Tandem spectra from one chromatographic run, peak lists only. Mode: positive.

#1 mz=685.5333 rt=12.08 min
683.4327	1000
666.4688	226
616.6265	191
566.9095	293
537.9124	244
522.6017	219
498.9241	258
498.4308	180
494.5673	230
430.9203	350
430.0970	191
253.0762	237
226.9529	431
150.1284	329

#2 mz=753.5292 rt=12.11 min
750.5434	54
713.3787	75
711.3779	125
710.3802	161
709.3811	133
702.8751	71
688.4479	85
687.4413	158
686.4403	453
685.4344	1000
429.2020	50
226.9522	170
191.1074	48
94.0657	79

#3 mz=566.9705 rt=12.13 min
564.6107	117
520.5728	130
502.5039	115
431.9127	138
430.9156	327
363.9296	134
362.9243	741
294.9382	327
286.9068	109
263.9835	111
258.2946	123
226.9505	1000
160.9730	119
158.9630	578

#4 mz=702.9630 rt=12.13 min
701.4084	1000
699.4900	207
663.4531	477
607.3939	229
566.8853	188
551.3250	172
498.9044	244
495.2681	904
439.2064	141
431.9181	163
430.9117	973
362.9240	472
226.9515	766
158.9628	680

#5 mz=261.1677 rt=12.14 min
259.2806	1000
259.1108	760
245.1171	740
236.0578	700
230.9006	720

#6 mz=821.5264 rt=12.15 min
687.4459	188
686.4348	405
685.4343	1000
664.4504	39
663.4658	58
460.2868	40
437.2078	42
362.9257	49
226.9503	55
164.1256	43
162.1259	64
161.1055	79
158.9631	43
157.0943	66

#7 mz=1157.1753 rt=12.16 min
1091.7609	39
770.8655	36
685.4387	93
543.0379	39
498.9012	127
496.5687	80
495.5661	343
494.5649	1000
494.3865	36
430.9077	72
313.7242	44
270.3065	38
226.9514	110
158.9661	59

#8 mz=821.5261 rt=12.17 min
688.4556	58
687.4470	141
686.4380	412
685.4333	1000
431.9128	72
430.9115	57
413.1198	42
362.9294	111
226.9509	144
162.1265	41
161.1056	90
158.9634	50
157.1696	41
157.0842	60

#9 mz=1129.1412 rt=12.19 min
859.5629	57
686.4365	67
685.4530	82
634.8779	65
468.5314	95
467.5356	265
466.5341	1000
462.8582	56
430.9129	69
369.2042	61
362.9243	107
333.0879	73
294.9419	55
226.9503	174

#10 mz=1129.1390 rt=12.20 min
798.4019	70
685.4335	85
605.9110	65
574.6027	71
498.9069	69
467.5345	344
466.5367	1000
447.9045	81
430.9181	116
371.1648	74
362.9245	82
226.9491	221
158.9630	65
129.9859	71

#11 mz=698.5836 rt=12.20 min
696.6343	69
695.6451	64
669.4321	69
634.8713	64
631.4265	59
566.8913	298
499.9031	61
498.9029	106
430.9137	468
362.9223	295
311.2964	61
226.9514	1000
220.1666	64
158.9636	96

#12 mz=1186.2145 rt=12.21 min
1144.7528	103
1076.8749	110
686.4413	101
685.4379	183
523.6003	261
522.5957	1000
466.0312	99
434.2843	97
401.9597	99
363.9159	108
362.9243	155
226.9521	140
173.0697	114
158.9648	116

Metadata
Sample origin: Cyanobacteria
Mass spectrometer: maXis
Study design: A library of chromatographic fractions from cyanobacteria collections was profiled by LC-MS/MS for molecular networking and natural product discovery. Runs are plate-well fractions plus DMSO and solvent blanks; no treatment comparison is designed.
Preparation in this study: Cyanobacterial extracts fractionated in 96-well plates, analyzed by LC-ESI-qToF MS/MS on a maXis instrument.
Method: LC-ESI-qToF MS/MS, maXis
Project: Cyanobacteria
